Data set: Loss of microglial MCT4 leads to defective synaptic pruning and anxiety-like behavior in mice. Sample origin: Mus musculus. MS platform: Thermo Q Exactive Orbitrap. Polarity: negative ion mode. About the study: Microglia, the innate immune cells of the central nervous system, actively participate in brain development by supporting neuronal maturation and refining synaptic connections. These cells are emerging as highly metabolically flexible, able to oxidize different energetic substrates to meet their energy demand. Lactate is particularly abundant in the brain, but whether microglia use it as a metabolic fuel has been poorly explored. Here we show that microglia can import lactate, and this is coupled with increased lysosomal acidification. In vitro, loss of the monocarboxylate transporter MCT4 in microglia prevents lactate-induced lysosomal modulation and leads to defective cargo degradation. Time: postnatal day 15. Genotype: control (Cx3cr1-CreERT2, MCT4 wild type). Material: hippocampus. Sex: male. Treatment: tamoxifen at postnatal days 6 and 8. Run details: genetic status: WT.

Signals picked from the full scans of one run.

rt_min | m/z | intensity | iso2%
0.57 | 128.034 | 8.9e6 | 1
0.57 | 102.054 | 1.6e6 | -
0.57 | 132.945 | 9.5e5 | -
0.57 | 230.006 | 7.2e5 | -
0.57 | 88.039 | 6.6e5 | -
0.57 | 273.038 | 5.9e5 | -
0.57 | 147.042 | 2.7e5 | -
0.57 | 406.075 | 2.4e5 | -
0.57 | 129.018 | 2.3e5 | -
0.57 | 239.034 | 1.2e5 | -
0.57 | 134.893 | 5.9e6 | -
0.57 | 78.957 | 4.5e6 | -
0.57 | 136.890 | 1.9e6 | -
0.57 | 308.098 | 1.9e6 | 2
0.57 | 124.990 | 1.7e6 | -
0.57 | 135.028 | 1.6e6 | -
0.57 | 135.893 | 5.6e5 | -
0.57 | 119.033 | 3.2e5 | -
0.57 | 132.899 | 2.8e5 | -
0.57 | 137.890 | 2.0e5 | -
0.57 | 245.043 | 1.8e5 | -
0.57 | 425.080 | 1.4e5 | -
0.57 | 335.965 | 1.2e5 | -
0.57 | 204.003 | 1.1e5 | -
0.57 | 288.083 | 1.0e5 | -
0.57 | 152.001 | 9.9e4 | -
0.58 | 89.023 | 8.3e7 | 1
0.58 | 306.076 | 1.3e7 | 4
0.58 | 140.010 | 8.8e6 | -
0.58 | 175.024 | 4.4e6 | 2
0.58 | 237.988 | 1.3e6 | -
0.58 | 404.053 | 7.6e5 | 3
0.58 | 287.065 | 3.5e5 | -
0.58 | 218.035 | 3.2e5 | -
0.58 | 280.035 | 2.5e5 | -
0.58 | 488.058 | 2.2e5 | -
0.58 | 272.089 | 1.9e5 | -
0.58 | 187.041 | 1.6e5 | -
0.58 | 187.071 | 1.6e5 | -
0.58 | 654.121 | 1.5e5 | -
0.58 | 241.059 | 1.4e5 | -
0.58 | 160.060 | 1.2e5 | -
0.58 | 187.000 | 1.2e5 | -
0.58 | 211.000 | 1.2e5 | -
0.58 | 219.977 | 1.1e5 | -
0.58 | 220.032 | 1.1e5 | -
0.58 | 427.088 | 1.1e5 | -
0.58 | 145.013 | 1.0e5 | -
0.58 | 329.111 | 9.8e4 | -
0.58 | 346.055 | 5.2e6 | 2
0.58 | 103.038 | 1.2e6 | -
0.58 | 168.042 | 1.2e6 | -
0.58 | 87.007 | 9.8e5 | -
0.58 | 242.079 | 7.2e5 | -
0.58 | 444.032 | 5.6e5 | -
0.58 | 281.030 | 3.8e5 | -
0.58 | 487.074 | 2.1e5 | -
0.58 | 653.139 | 1.5e5 | -
0.58 | 447.095 | 1.5e5 | -
0.58 | 323.077 | 1.4e5 | -
0.58 | 175.987 | 1.2e5 | -
0.58 | 335.078 | 1.1e5 | -
0.58 | 182.058 | 1.1e5 | -
0.59 | 89.023 | 4.1e7 | 1
0.59 | 166.017 | 3.9e5 | -
0.59 | 228.063 | 1.9e5 | -
0.60 | 89.023 | 2.9e7 | -
0.60 | 96.968 | 8.8e6 | -
0.61 | 83.023 | 6.1e5 | -
0.61 | 68.013 | 2.0e5 | -
0.61 | 168.027 | 1.2e5 | -
0.61 | 247.970 | 9.9e4 | -
0.62 | 217.002 | 5.4e5 | -
0.62 | 71.012 | 4.2e5 | -
0.62 | 202.986 | 2.8e5 | -
0.62 | 174.991 | 2.0e5 | -
0.62 | 141.016 | 1.9e5 | -
0.62 | 235.973 | 1.3e5 | -
0.62 | 234.975 | 1.3e5 | -
0.62 | 160.976 | 1.2e5 | -
0.62 | 286.981 | 9.9e4 | -
0.63 | 189.003 | 1.1e6 | -
0.63 | 117.018 | 6.0e5 | -
0.63 | 379.015 | 3.7e5 | -
0.63 | 161.008 | 3.3e5 | -
0.63 | 221.059 | 3.2e5 | -
0.63 | 288.929 | 2.4e5 | -
0.63 | 99.007 | 1.0e5 | -
0.63 | 74.023 | 6.7e5 | -
0.63 | 181.028 | 1.3e5 | -
0.64 | 145.060 | 1.5e7 | 1
0.64 | 179.055 | 8.8e6 | 1
0.64 | 225.061 | 1.1e6 | -
0.64 | 314.018 | 3.6e5 | -
0.64 | 214.048 | 3.4e5 | -
0.64 | 221.983 | 3.4e5 | -
0.64 | 215.032 | 1.8e5 | -
0.64 | 117.054 | 1.3e5 | -
0.64 | 124.006 | 2.0e8 | 5
0.64 | 249.021 | 9.3e6 | 9
0.64 | 125.009 | 4.6e6 | -
0.64 | 239.077 | 4.6e6 | 2
0.64 | 102.054 | 3.4e6 | -
0.64 | 104.034 | 2.9e6 | -
0.64 | 499.051 | 2.9e6 | 16
0.64 | 79.956 | 2.2e6 | -
0.64 | 125.005 | 1.6e6 | -
0.64 | 74.023 | 1.3e6 | -
0.64 | 624.065 | 1.3e6 | 25
0.64 | 749.080 | 1.1e6 | 29
0.64 | 874.095 | 7.6e5 | 35
0.64 | 125.003 | 6.8e5 | -
0.64 | 270.076 | 5.6e5 | -
0.64 | 161.044 | 4.9e5 | -
0.64 | 304.070 | 4.6e5 | -
0.64 | 374.036 | 3.1e5 | -
0.64 | 131.045 | 3.0e5 | -
0.64 | 106.979 | 2.9e5 | -
0.64 | 472.013 | 2.6e5 | -
0.64 | 325.125 | 1.5e5 | -
0.64 | 146.058 | 1.3e5 | -
0.64 | 597.028 | 1.3e5 | -
0.64 | 81.951 | 1.1e5 | -
0.64 | 521.033 | 1.0e5 | -
0.65 | 118.049 | 1.4e6 | -
0.65 | 127.050 | 1.3e6 | -
0.65 | 271.004 | 4.6e5 | -
0.65 | 343.118 | 2.2e5 | -
0.65 | 411.983 | 1.7e5 | -
0.65 | 131.081 | 1.5e5 | -
0.65 | 174.087 | 1.3e5 | -
0.65 | 223.932 | 9.8e4 | -
0.66 | 88.039 | 8.9e6 | 1
0.66 | 218.103 | 1.8e6 | -
0.66 | 505.106 | 7.7e5 | -
0.66 | 630.120 | 6.2e5 | -
0.66 | 181.071 | 2.5e5 | -
0.66 | 115.050 | 1.3e5 | -
0.66 | 507.100 | 1.3e5 | -
0.66 | 98.023 | 1.2e5 | -
0.66 | 410.127 | 1.1e5 | -
0.66 | 285.112 | 1.1e5 | -
0.66 | 364.091 | 2.7e5 | -
0.66 | 181.049 | 1.9e5 | -
0.66 | 151.060 | 1.2e5 | -
0.67 | 88.039 | 1.9e7 | -
0.67 | 130.061 | 1.3e7 | -
0.67 | 261.131 | 7.7e5 | -
0.67 | 511.160 | 6.9e5 | 11
0.67 | 386.146 | 6.7e5 | 3
0.67 | 255.076 | 3.9e5 | -
0.67 | 392.201 | 3.4e5 | -
0.67 | 779.354 | 2.9e5 | -
0.67 | 310.125 | 2.7e5 | -
0.67 | 112.050 | 1.9e5 | -
0.67 | 517.215 | 1.6e5 | -
0.67 | 648.285 | 1.5e5 | -
0.67 | 106.039 | 1.4e5 | -
0.67 | 773.299 | 1.4e5 | -
0.67 | 654.340 | 1.2e5 | -
0.67 | 642.230 | 1.2e5 | -
0.67 | 131.058 | 1.1e5 | -
0.67 | 276.131 | 9.8e4 | -
0.67 | 114.054 | 9.5e5 | -
0.67 | 157.035 | 5.4e5 | -
0.67 | 283.113 | 1.6e5 | -
0.67 | 228.038 | 1.2e5 | -
0.67 | 484.123 | 1.0e5 | -
0.68 | 74.023 | 4.8e5 | -
0.68 | 277.058 | 2.1e5 | -
0.68 | 100.021 | 1.2e5 | -
0.68 | 144.011 | 9.8e4 | -
0.68 | 225.099 | 1.7e5 | -
0.69 | 99.007 | 2.9e6 | -
0.69 | 147.029 | 2.6e5 | -
0.69 | 239.114 | 1.2e5 | -
0.69 | 209.029 | 1.0e5 | -
0.70 | 135.030 | 8.2e6 | -
0.70 | 267.073 | 5.8e6 | 1
0.70 | 173.008 | 3.3e6 | 1
0.70 | 129.018 | 3.1e6 | 1
0.70 | 243.062 | 2.1e6 | -
0.70 | 111.007 | 1.9e6 | -
0.70 | 180.066 | 1.6e6 | -
0.70 | 112.987 | 1.6e6 | -
0.70 | 142.997 | 1.6e6 | -
0.70 | 226.996 | 1.4e6 | 30
0.70 | 71.012 | 1.4e6 | -
0.70 | 191.019 | 9.5e5 | -
0.70 | 316.034 | 8.2e5 | 4
0.70 | 151.025 | 7.6e5 | -
0.70 | 111.018 | 7.1e5 | -
0.70 | 85.028 | 6.2e5 | -
0.70 | 347.025 | 5.6e5 | -
0.70 | 145.013 | 5.3e5 | -
0.70 | 233.030 | 5.3e5 | -
0.70 | 148.042 | 5.2e5 | -
0.70 | 242.078 | 5.0e5 | -
0.70 | 304.078 | 4.7e5 | -
0.70 | 83.012 | 3.8e5 | -
